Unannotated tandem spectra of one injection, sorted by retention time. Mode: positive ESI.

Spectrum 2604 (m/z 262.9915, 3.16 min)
104.995:100.0
232.088:75.0
101.011:50.0
115.027:50.0
199.110:50.0
245.092:50.0
86.095:25.0
89.050:25.0
127.078:25.0
133.066:25.0
136.062:25.0
146.076:25.0
147.087:25.0
149.094:25.0
152.017:25.0
165.034:25.0
179.052:25.0
215.053:25.0
217.094:25.0
219.164:25.0
233.104:25.0
248.078:25.0

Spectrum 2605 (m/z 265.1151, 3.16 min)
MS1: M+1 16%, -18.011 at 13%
136.066:100.0
82.030:13.7
178.075:7.2
112.043:7.2
148.068:4.7

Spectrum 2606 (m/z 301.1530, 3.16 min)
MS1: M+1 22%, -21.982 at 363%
136.067:100.0
82.030:34.3
98.978:34.3
151.092:34.3
218.952:34.3
58.065:17.1
84.047:17.1
92.021:17.1
116.056:17.1
119.041:17.1
132.871:17.1
137.062:17.1
164.064:17.1
170.941:17.1
174.946:17.1
177.064:17.1
178.079:17.1
192.177:17.1
199.074:17.1
207.119:17.1
229.085:17.1
242.993:17.1

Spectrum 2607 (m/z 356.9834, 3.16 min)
84.081:100.0
89.968:100.0
98.983:100.0
206.216:100.0
214.973:100.0
230.146:100.0
250.067:100.0
256.986:100.0
257.965:100.0
283.030:100.0
318.953:100.0
240.226:85.7
243.173:85.7
245.121:85.7
247.863:85.7
249.199:85.7
249.752:85.7
251.113:85.7
254.144:85.7
254.833:85.7
255.165:85.7
255.992:85.7

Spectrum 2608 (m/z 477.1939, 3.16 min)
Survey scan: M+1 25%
136.072:100.0
158.035:100.0
178.860:100.0
264.909:100.0
268.117:100.0
345.211:100.0
377.161:100.0
391.039:100.0
314.733:85.7
319.066:85.7
319.390:85.7
319.737:85.7
319.980:85.7
321.027:85.7
322.025:85.7
327.719:85.7
329.059:85.7
329.954:85.7
331.741:85.7
335.162:85.7
338.195:85.7
338.311:85.7

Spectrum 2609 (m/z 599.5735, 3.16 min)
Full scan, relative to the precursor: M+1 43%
599.582:100.0
53.006:17.4
65.954:17.4
68.916:17.4
197.228:17.4
237.112:17.4
279.241:17.4
299.827:17.4
363.442:17.4
369.306:17.4
402.976:17.4
418.265:17.4
451.891:17.4
454.773:17.4
480.016:17.4
493.834:17.4
523.020:17.4
568.032:17.4
595.827:17.4
435.254:14.9
435.474:14.9
437.444:14.9

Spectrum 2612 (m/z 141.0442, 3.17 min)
54.987:100.0
98.979:88.2
99.983:70.6
58.956:52.9
81.046:52.9
55.992:35.3
71.958:35.3
83.007:35.3
43.030:17.7
56.965:17.7
68.032:17.7
101.010:17.7
111.010:17.7
123.055:17.7
41.043:15.1
44.051:15.1
53.042:15.1
54.005:15.1
58.066:15.1
66.969:15.1
69.034:15.1
70.069:15.1

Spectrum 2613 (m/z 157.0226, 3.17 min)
98.976:100.0
74.934:76.8
94.052:19.9
56.965:13.3
71.957:13.3
130.063:13.3
43.018:6.6
54.985:6.6
74.108:6.6
79.947:6.6
95.060:6.6
98.036:6.6
136.029:6.6
140.052:6.6
44.928:5.7
48.061:5.7
60.045:5.7
61.008:5.7
64.030:5.7
67.977:5.7
69.068:5.7
72.908:5.7

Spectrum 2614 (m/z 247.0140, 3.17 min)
136.064:100.0
144.070:50.0
146.069:50.0
42.030:25.0
70.982:25.0
74.930:25.0
79.988:25.0
98.980:25.0
104.993:25.0
112.058:25.0
118.062:25.0
119.041:25.0
130.066:25.0
146.988:25.0
147.880:25.0
148.073:25.0
163.138:25.0
186.893:25.0
204.082:25.0
220.007:25.0
229.100:25.0
44.059:21.4

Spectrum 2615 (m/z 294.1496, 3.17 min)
128.111:100.0
294.152:66.7
86.098:33.3
99.061:33.3
101.061:33.3
103.027:33.3
136.070:33.3
154.063:33.3
157.057:33.3
165.985:33.3
207.815:33.3
220.136:33.3
259.140:33.3
276.147:33.3
277.180:33.3
171.138:28.6
172.163:28.6
173.892:28.6
175.069:28.6
175.875:28.6
179.225:28.6
180.001:28.6

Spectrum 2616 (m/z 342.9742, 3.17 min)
260.964:100.0
98.978:60.0
172.955:60.0
216.970:40.0
242.002:40.0
102.967:20.0
114.137:20.0
148.870:20.0
210.975:20.0
240.238:20.0
240.969:20.0
282.975:20.0
222.031:17.1
223.082:17.1
224.025:17.1
224.128:17.1
224.796:17.1
225.019:17.1
225.796:17.1
226.830:17.1
227.823:17.1
228.055:17.1

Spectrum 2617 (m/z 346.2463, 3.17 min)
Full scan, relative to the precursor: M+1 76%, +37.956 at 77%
98.992:100.0
46.065:66.7
187.149:66.7
47.985:33.3
51.060:33.3
81.074:33.3
86.092:33.3
89.046:33.3
117.004:33.3
125.101:33.3
156.960:33.3
163.081:33.3
164.873:33.3
174.142:33.3
174.996:33.3
176.995:33.3
197.143:33.3
225.024:33.3
233.267:33.3
246.871:33.3
256.007:33.3
260.919:33.3

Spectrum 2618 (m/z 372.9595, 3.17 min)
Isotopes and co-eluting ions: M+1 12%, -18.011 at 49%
256.972:100.0
196.958:66.7
214.960:66.7
42.996:33.3
74.947:33.3
102.940:33.3
123.066:33.3
132.993:33.3
134.102:33.3
134.984:33.3
137.067:33.3
228.900:33.3
231.166:33.3
270.873:33.3
284.154:33.3
300.742:33.3
312.947:33.3
362.052:33.3
246.789:28.6
248.966:28.6
249.132:28.6
250.801:28.6

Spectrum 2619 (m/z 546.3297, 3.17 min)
279.093:100.0
461.921:100.0
135.836:50.0
136.067:50.0
147.173:50.0
153.863:50.0
161.977:50.0
172.855:50.0
179.939:50.0
199.177:50.0
214.878:50.0
218.891:50.0
236.742:50.0
256.079:50.0
267.990:50.0
269.330:50.0
270.950:50.0
281.278:50.0
286.994:50.0
290.893:50.0
291.776:50.0
292.121:50.0

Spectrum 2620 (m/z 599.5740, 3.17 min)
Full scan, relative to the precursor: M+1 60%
599.568:100.0
514.900:15.7
108.014:7.8
124.838:7.8
145.952:7.8
165.007:7.8
189.947:7.8
191.939:7.8
197.210:7.8
225.024:7.8
226.151:7.8
241.829:7.8
242.986:7.8
267.856:7.8
270.173:7.8
275.071:7.8
279.147:7.8
291.831:7.8
311.941:7.8
315.885:7.8
316.953:7.8
319.940:7.8

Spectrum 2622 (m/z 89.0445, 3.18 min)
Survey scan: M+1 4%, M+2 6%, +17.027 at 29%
61.012:100.0
41.041:66.7
43.029:33.3
72.049:33.3
89.043:33.3
41.996:28.6
45.988:28.6
47.003:28.6
48.052:28.6
49.011:28.6
57.018:28.6
63.085:28.6
70.071:28.6
71.026:28.6
74.969:28.6
80.066:28.6
83.021:28.6
83.992:28.6
86.090:28.6

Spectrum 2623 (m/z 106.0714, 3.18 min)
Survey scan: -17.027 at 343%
61.012:100.0
41.039:16.9
49.013:6.1
57.073:6.1
58.069:6.1
89.050:6.1
44.981:4.1
47.000:4.1
91.057:4.1

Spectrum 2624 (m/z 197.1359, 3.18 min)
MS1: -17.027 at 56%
97.080:100.0
61.013:50.0
83.074:50.0
96.045:50.0
114.950:50.0
56.958:25.0
58.069:25.0
59.053:25.0
70.067:25.0
70.960:25.0
72.932:25.0
80.948:25.0
93.076:25.0
95.049:25.0
97.997:25.0
110.054:25.0
111.048:25.0
119.029:25.0
137.046:25.0
137.876:25.0
142.960:25.0
152.937:25.0

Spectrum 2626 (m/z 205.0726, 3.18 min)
85.015:100.0
58.995:34.1
102.042:25.6
76.023:17.0
98.975:17.0
150.952:17.0
56.052:8.5
60.044:8.5
62.927:8.5
70.029:8.5
86.035:8.5
86.994:8.5
88.021:8.5
102.970:8.5
109.052:8.5
116.017:8.5
119.978:8.5
121.058:8.5
124.141:8.5
126.975:8.5
144.070:8.5
146.067:8.5

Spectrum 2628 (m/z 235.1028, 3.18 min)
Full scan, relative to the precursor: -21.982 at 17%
98.975:100.0
43.019:50.0
101.058:50.0
56.968:25.0
83.051:25.0
84.047:25.0
94.005:25.0
99.980:25.0
112.050:25.0
145.045:25.0
148.123:25.0
151.138:25.0
192.157:25.0
207.224:25.0
208.870:25.0
152.177:21.4
153.062:21.4
153.922:21.4
155.075:21.4
156.076:21.4
159.993:21.4
162.140:21.4

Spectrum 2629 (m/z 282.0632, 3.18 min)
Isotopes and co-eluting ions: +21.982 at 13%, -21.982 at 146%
98.978:100.0
136.067:37.3
134.099:22.4
240.997:22.4
59.050:14.9
198.983:14.9
225.036:14.9
41.039:7.5
54.988:7.5
97.084:7.5
97.884:7.5
120.081:7.5
137.071:7.5
149.022:7.5
158.985:7.5
197.078:7.5
199.983:7.5
209.063:7.5
211.143:7.5
226.146:7.5
234.873:7.5
257.953:7.5

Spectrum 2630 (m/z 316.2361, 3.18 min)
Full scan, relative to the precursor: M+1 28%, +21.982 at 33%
72.082:100.0
171.156:50.4
98.979:33.6
214.960:33.6
256.128:33.6
57.071:16.8
137.072:16.8
137.990:16.8
158.988:16.8
176.110:16.8
196.950:16.8
228.025:16.8
232.926:16.8
233.931:16.8
240.993:16.8
243.127:16.8
256.975:16.8
257.960:16.8
195.829:14.4
196.071:14.4
198.981:14.4
199.985:14.4

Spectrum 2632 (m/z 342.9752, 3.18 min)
256.981:100.0
98.976:60.0
260.966:60.0
172.951:40.0
240.245:40.0
241.997:40.0
86.934:20.0
102.965:20.0
154.935:20.0
192.044:20.0
198.935:20.0
214.950:20.0
216.920:20.0
218.945:20.0
240.993:20.0
257.996:20.0
274.955:20.0
303.868:20.0
328.167:20.0
225.053:17.1
226.883:17.1
227.864:17.1

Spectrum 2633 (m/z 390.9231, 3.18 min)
149.027:100.0
56.928:14.2
57.072:14.2
43.053:7.1
71.088:7.1
80.947:7.1
121.036:7.1
167.031:7.1
215.053:7.1
249.978:7.1
251.184:7.1
254.944:7.1
256.977:7.1
330.884:7.1
384.042:7.1
53.018:6.1
55.035:6.1
252.837:6.1
253.148:6.1
253.909:6.1
258.843:6.1
260.957:6.1

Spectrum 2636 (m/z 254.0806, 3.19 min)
98.978:100.0
140.003:8.7
52.960:4.3
56.054:4.3
70.070:4.3
82.949:4.3
116.995:4.3
157.034:4.3
169.097:4.3
174.049:4.3
212.083:4.3
170.161:3.7
170.978:3.7
171.082:3.7
171.206:3.7
173.016:3.7
175.858:3.7
178.898:3.7
180.187:3.7
181.077:3.7
182.018:3.7
186.901:3.7

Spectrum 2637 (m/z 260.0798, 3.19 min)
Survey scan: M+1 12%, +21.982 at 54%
98.980:100.0
157.045:7.7
54.984:5.2
76.039:5.2

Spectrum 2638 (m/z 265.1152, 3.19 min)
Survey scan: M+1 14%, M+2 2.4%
136.067:100.0
178.077:16.2
82.030:10.1
223.985:5.3
112.044:5.2
217.088:4.3
148.063:3.9
84.046:3.8

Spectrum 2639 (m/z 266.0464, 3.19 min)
136.065:100.0
150.058:74.4
137.069:27.2
82.030:16.7
100.040:13.3
177.070:10.0
178.077:10.0
225.019:10.0
56.051:6.7
59.050:6.7
119.041:6.7
122.061:6.7
148.068:6.7
164.059:6.7
57.056:3.3
63.994:3.3
78.035:3.3
78.987:3.3
83.035:3.3
83.986:3.3
87.085:3.3
93.023:3.3

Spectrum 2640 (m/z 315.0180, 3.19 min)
256.975:100.0
232.930:80.0
98.979:60.0
136.062:60.0
41.025:20.0
83.972:20.0
98.866:20.0
137.071:20.0
139.157:20.0
150.067:20.0
154.937:20.0
167.844:20.0
196.008:20.0
196.950:20.0
214.960:20.0
225.958:20.0
256.086:20.0
280.727:20.0
41.936:17.1
42.932:17.1
46.916:17.1
214.007:17.1

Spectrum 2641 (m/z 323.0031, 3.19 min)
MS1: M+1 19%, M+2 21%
240.997:100.0
98.979:53.0
259.011:8.7
73.079:5.8
104.992:5.8
116.989:5.8

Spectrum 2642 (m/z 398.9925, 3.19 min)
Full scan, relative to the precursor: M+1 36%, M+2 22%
256.979:100.0
180.979:33.6
241.001:33.6
262.198:33.6
274.980:33.6
57.054:16.8
82.034:16.8
85.104:16.8
86.886:16.8
98.975:16.8
100.061:16.8
103.061:16.8
107.090:16.8
130.128:16.8
166.197:16.8
175.119:16.8
186.236:16.8
201.185:16.8
204.922:16.8
214.956:16.8
254.956:16.8
293.976:16.8

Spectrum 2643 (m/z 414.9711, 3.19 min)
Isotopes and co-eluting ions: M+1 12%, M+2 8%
256.979:100.0
98.978:19.7
131.914:13.1
63.001:6.6
108.894:6.6
112.053:6.6
114.080:6.6
121.981:6.6
148.930:6.6
184.203:6.6
185.135:6.6
196.926:6.6
214.958:6.6
255.989:6.6
265.245:6.6
267.084:6.6
274.987:6.6
283.105:6.6
293.160:6.6
294.955:6.6
312.918:6.6
319.030:6.6

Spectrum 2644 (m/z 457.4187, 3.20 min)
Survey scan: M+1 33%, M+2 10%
457.413:100.0
158.086:40.0
196.936:40.0
214.960:40.0
256.979:40.0
310.310:40.0
398.348:40.0
51.038:20.0
60.899:20.0
87.031:20.0
116.082:20.0
138.030:20.0
154.855:20.0
213.030:20.0
224.242:20.0
225.247:20.0
248.297:20.0
255.218:20.0
257.960:20.0
258.977:20.0
286.157:20.0
316.870:20.0

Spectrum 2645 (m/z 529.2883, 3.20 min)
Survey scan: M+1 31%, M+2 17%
120.086:100.0
183.123:50.0
207.119:50.0
367.700:50.0
89.906:25.0
113.116:25.0
122.879:25.0
207.996:25.0
217.113:25.0
235.110:25.0
243.190:25.0
262.861:25.0
273.080:25.0
287.687:25.0
322.883:25.0
329.173:25.0
371.689:25.0
379.456:25.0
386.945:25.0
409.667:25.0
418.762:25.0
421.268:25.0

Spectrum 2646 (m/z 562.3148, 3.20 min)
356.172:100.0
86.099:33.3
89.062:33.3
92.029:33.3
116.107:33.3
133.100:33.3
161.832:33.3
175.987:33.3
177.116:33.3
224.223:33.3
247.841:33.3
250.757:33.3
266.109:33.3
282.189:33.3
287.161:33.3
298.852:33.3
315.970:33.3
329.859:33.3
335.687:33.3
335.823:33.3
370.214:33.3
372.942:33.3

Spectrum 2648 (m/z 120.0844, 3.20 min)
58.071:100.0
59.074:100.0
65.038:100.0
102.100:100.0
56.051:50.0
77.041:50.0
93.047:50.0
94.944:50.0
117.149:50.0
40.998:42.8
43.054:42.8
44.971:42.8
48.023:42.8
54.999:42.8
57.031:42.8
61.031:42.8
64.007:42.8
70.062:42.8
74.063:42.8
75.974:42.8
77.923:42.8
78.036:42.8

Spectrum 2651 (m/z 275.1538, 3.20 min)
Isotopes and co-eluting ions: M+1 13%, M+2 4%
212.118:100.0
132.016:84.9
97.013:70.6
154.128:50.1
86.008:49.2
135.080:32.5
151.060:28.9
230.131:25.9
109.102:22.7
85.030:18.4
169.074:17.9
93.072:17.2
67.054:16.7
76.023:12.1
86.992:12.1
98.979:12.1
141.073:12.1
177.075:12.1
195.093:12.1
95.086:9.7
107.092:9.7
125.046:9.7

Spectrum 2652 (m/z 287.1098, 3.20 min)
132.014:100.0
60.059:66.7
97.012:66.7
98.976:66.7
105.000:66.7
112.056:66.7
195.087:66.7
212.122:66.7
214.969:66.7
230.131:66.7
275.153:66.7
58.084:33.3
59.063:33.3
79.056:33.3
86.011:33.3
88.022:33.3
95.086:33.3
107.089:33.3
109.104:33.3
113.055:33.3
116.047:33.3
128.954:33.3

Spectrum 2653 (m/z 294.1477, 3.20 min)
86.099:100.0
87.043:66.7
136.065:66.7
164.082:66.7
60.051:33.3
69.046:33.3
77.004:33.3
80.089:33.3
84.082:33.3
97.067:33.3
98.074:33.3
112.055:33.3
119.062:33.3
126.083:33.3
128.115:33.3
132.106:33.3
137.154:33.3
157.052:33.3
158.119:33.3
165.059:33.3
186.027:33.3
210.125:33.3

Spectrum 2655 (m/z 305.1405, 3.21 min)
98.983:100.0
66.075:66.7
256.975:66.7
46.066:33.3
56.905:33.3
61.011:33.3
102.968:33.3
107.084:33.3
109.993:33.3
116.905:33.3
123.031:33.3
145.085:33.3
146.923:33.3
153.145:33.3
179.061:33.3
188.084:33.3
222.943:33.3
259.065:33.3
266.843:33.3
268.844:33.3
270.080:33.3
277.152:33.3

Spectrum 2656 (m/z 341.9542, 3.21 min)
240.995:100.0
98.978:38.8
215.963:38.8
46.068:25.9
70.065:25.9
86.098:25.9
112.050:25.9
180.203:25.9
242.995:25.9
259.006:25.9
259.948:25.9
278.157:25.9
333.073:25.9
91.030:12.9
124.837:12.9
130.008:12.9
176.123:12.9
176.944:12.9
191.871:12.9
198.981:12.9
213.137:12.9
214.967:12.9

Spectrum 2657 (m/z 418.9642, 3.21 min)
71.087:100.0
98.975:100.0
149.024:100.0
240.995:100.0
42.015:50.0
57.070:50.0
136.067:50.0
151.105:50.0
152.019:50.0
175.925:50.0
216.974:50.0
221.073:50.0
227.864:50.0
251.808:50.0
256.975:50.0
259.002:50.0
260.973:50.0
295.992:50.0
319.043:50.0
342.129:50.0
358.904:50.0
386.892:50.0

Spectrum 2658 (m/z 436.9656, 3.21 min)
59.064:100.0
127.092:50.0
129.071:50.0
149.020:50.0
169.979:50.0
178.798:50.0
180.027:50.0
180.916:50.0
227.859:50.0
253.819:50.0
261.044:50.0
300.677:50.0
319.952:50.0
323.143:50.0
324.972:50.0
336.900:50.0
346.285:50.0
398.979:50.0
419.228:50.0
419.902:50.0
431.112:50.0
286.138:42.8

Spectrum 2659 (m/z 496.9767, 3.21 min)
256.977:100.0
414.986:68.0
338.983:51.0
104.112:34.0
344.892:34.0
45.060:17.0
72.040:17.0
84.110:17.0
135.938:17.0
136.057:17.0
139.176:17.0
148.164:17.0
157.006:17.0
180.992:17.0
207.267:17.0
208.111:17.0
237.194:17.0
254.808:17.0
279.116:17.0
280.927:17.0
282.316:17.0
287.304:17.0

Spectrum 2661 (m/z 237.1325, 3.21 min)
120.086:100.0
125.079:80.0
103.061:40.0
76.083:20.0
80.048:20.0
93.073:20.0
101.948:20.0
107.047:20.0
108.052:20.0
119.869:20.0
137.990:20.0
220.116:20.0
224.946:20.0
160.037:17.1
161.045:17.1
162.819:17.1
164.205:17.1
166.067:17.1
167.859:17.1
169.185:17.1
169.850:17.1
170.156:17.1

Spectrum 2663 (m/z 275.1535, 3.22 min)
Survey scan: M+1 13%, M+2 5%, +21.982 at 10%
132.016:100.0
212.116:64.3
135.082:57.4
154.130:47.9
97.013:44.3
86.008:41.2
98.978:38.5
93.070:36.9
151.059:29.6
79.056:27.9
85.030:22.6
76.023:19.9
177.079:19.8
195.091:18.1
109.104:17.2
169.070:15.2
230.127:12.8
67.055:12.5
58.995:11.9
107.089:11.9
137.099:11.9
229.143:11.9

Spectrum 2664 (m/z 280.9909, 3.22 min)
136.067:100.0
198.983:87.8
150.031:52.7
151.031:52.7
212.120:52.7
98.975:35.2
132.013:35.2
154.132:35.2
230.122:35.2
275.158:35.2
57.076:17.6
58.072:17.6
69.070:17.6
81.071:17.6
85.028:17.6
86.005:17.6
101.041:17.6
107.023:17.6
109.104:17.6
112.891:17.6
118.863:17.6
119.974:17.6

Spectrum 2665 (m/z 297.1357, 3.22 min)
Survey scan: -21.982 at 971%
214.961:100.0
196.948:88.2
219.160:70.6
154.933:52.9
172.950:52.9
98.979:35.3
207.141:35.3
208.188:35.3
236.937:35.3
77.934:17.7
82.994:17.7
85.016:17.7
87.027:17.7
112.925:17.7
134.891:17.7
136.107:17.7
141.889:17.7
148.031:17.7
150.031:17.7
151.000:17.7
152.920:17.7
161.127:17.7

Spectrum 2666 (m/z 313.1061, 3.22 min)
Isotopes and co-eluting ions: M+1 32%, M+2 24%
149.024:100.0
54.985:50.0
57.048:50.0
62.080:50.0
91.059:50.0
103.976:50.0
106.104:50.0
136.069:50.0
150.026:50.0
157.085:50.0
158.955:50.0
214.956:50.0
219.986:50.0
221.065:50.0
223.130:50.0
232.231:50.0
268.114:50.0
280.162:50.0
294.184:50.0
309.806:50.0
206.210:42.8
206.812:42.8

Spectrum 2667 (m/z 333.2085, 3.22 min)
59.063:100.0
97.012:40.0
118.082:40.0
122.975:40.0
53.974:20.0
98.973:20.0
102.955:20.0
111.026:20.0
136.057:20.0
138.877:20.0
151.062:20.0
152.069:20.0
152.911:20.0
164.138:20.0
169.048:20.0
214.959:20.0
229.139:20.0
230.125:20.0
232.926:20.0
281.010:20.0
283.009:20.0
313.191:20.0

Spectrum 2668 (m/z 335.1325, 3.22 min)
335.136:100.0
59.061:28.8
98.979:28.8
76.968:14.4
92.982:14.4
144.910:14.4
145.103:14.4
148.090:14.4
163.155:14.4
201.866:14.4
214.948:14.4
260.145:14.4
289.120:14.4
300.806:14.4
310.880:14.4
315.152:14.4
327.885:14.4
218.777:12.3
219.922:12.3
221.067:12.3
223.042:12.3
223.198:12.3

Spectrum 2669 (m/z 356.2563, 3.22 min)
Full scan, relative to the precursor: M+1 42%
256.966:100.0
85.033:24.6
295.999:24.6
296.960:24.6
335.123:24.6
83.051:12.3
98.982:12.3
106.070:12.3
113.904:12.3
127.873:12.3
136.062:12.3
153.135:12.3
161.099:12.3
172.950:12.3
194.089:12.3
234.955:12.3
237.138:12.3
265.003:12.3
270.991:12.3
274.985:12.3
276.255:12.3
280.948:12.3

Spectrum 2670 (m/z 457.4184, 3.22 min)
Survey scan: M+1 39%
457.420:100.0
256.970:36.3
162.119:24.2
290.354:24.2
380.322:24.2
398.329:24.2
47.995:12.1
70.088:12.1
78.000:12.1
104.966:12.1
112.059:12.1
113.060:12.1
116.077:12.1
117.097:12.1
119.089:12.1
128.966:12.1
158.091:12.1
173.868:12.1
178.051:12.1
188.186:12.1
204.090:12.1
214.952:12.1

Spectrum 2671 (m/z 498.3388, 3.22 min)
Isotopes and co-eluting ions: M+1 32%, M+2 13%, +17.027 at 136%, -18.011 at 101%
160.924:100.0
339.301:100.0
457.432:100.0
474.995:100.0
60.082:50.0
63.971:50.0
112.053:50.0
123.123:50.0
123.994:50.0
136.072:50.0
148.837:50.0
185.869:50.0
187.992:50.0
211.206:50.0
229.856:50.0
239.242:50.0
256.970:50.0
257.976:50.0
276.988:50.0
289.964:50.0
292.934:50.0
306.091:50.0

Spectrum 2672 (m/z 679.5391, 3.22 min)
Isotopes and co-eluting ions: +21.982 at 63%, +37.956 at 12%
679.539:100.0
44.010:33.3
147.110:33.3
236.898:33.3
240.023:33.3
247.043:33.3
261.707:33.3
270.751:33.3
329.875:33.3
370.257:33.3
376.089:33.3
380.029:33.3
398.096:33.3
425.247:33.3
426.837:33.3
439.849:33.3
446.152:33.3
446.803:33.3
494.459:33.3
507.617:33.3
526.645:33.3
533.728:33.3

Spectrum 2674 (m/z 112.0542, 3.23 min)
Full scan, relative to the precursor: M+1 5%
95.027:100.0
94.045:38.7
67.031:29.7
52.021:23.8
69.046:23.8
112.053:23.8
68.017:17.8
83.055:17.8
42.036:11.9
40.019:5.9
43.030:5.9
58.980:5.9
71.029:5.9
82.055:5.9
84.060:5.9
41.051:5.1
45.032:5.1
46.944:5.1
51.009:5.1
52.901:5.1
56.053:5.1
58.006:5.1

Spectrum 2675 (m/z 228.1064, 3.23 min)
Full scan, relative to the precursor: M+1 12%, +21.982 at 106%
112.052:100.0
95.025:5.0

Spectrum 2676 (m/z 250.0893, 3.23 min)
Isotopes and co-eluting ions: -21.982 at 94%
112.052:100.0
134.034:80.0
207.155:60.0
43.019:40.0
101.063:40.0
136.064:40.0
59.050:20.0
69.046:20.0
70.053:20.0
71.051:20.0
95.021:20.0
99.045:20.0
148.061:20.0
163.994:20.0
174.135:20.0
193.055:20.0
233.143:20.0
150.038:17.1
152.812:17.1
158.003:17.1
164.863:17.1
165.143:17.1

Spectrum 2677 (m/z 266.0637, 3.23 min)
136.066:100.0
150.059:58.5
137.067:29.0
100.040:15.1
148.072:15.1
83.035:11.3
149.063:11.3
45.034:7.5
59.052:7.5
82.034:7.5
103.041:7.5
192.060:7.5
231.081:7.5
43.019:3.8
57.034:3.8
84.046:3.8
84.922:3.8
85.029:3.8
94.071:3.8
98.976:3.8
113.052:3.8
119.039:3.8

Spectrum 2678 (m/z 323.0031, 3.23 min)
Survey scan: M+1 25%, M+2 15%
241.001:100.0
98.979:27.9
73.079:8.1
136.064:8.1
137.059:8.1
150.060:8.1
259.013:8.1
59.064:4.0
97.965:4.0
114.063:4.0
148.017:4.0
151.173:4.0
195.087:4.0
218.162:4.0
240.249:4.0
250.161:4.0
261.142:4.0
261.846:4.0
264.214:4.0
279.154:4.0
282.803:4.0
286.050:4.0

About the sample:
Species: Homo sapiens
Acquired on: ABI Sciex 6600 TripleTOF
Preparation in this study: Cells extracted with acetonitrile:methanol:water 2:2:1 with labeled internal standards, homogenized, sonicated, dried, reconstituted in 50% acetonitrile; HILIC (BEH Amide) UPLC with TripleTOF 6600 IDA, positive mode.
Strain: MCF-7
Genotype: YEATS5 knockdown
Material: breast cancer cells
Sample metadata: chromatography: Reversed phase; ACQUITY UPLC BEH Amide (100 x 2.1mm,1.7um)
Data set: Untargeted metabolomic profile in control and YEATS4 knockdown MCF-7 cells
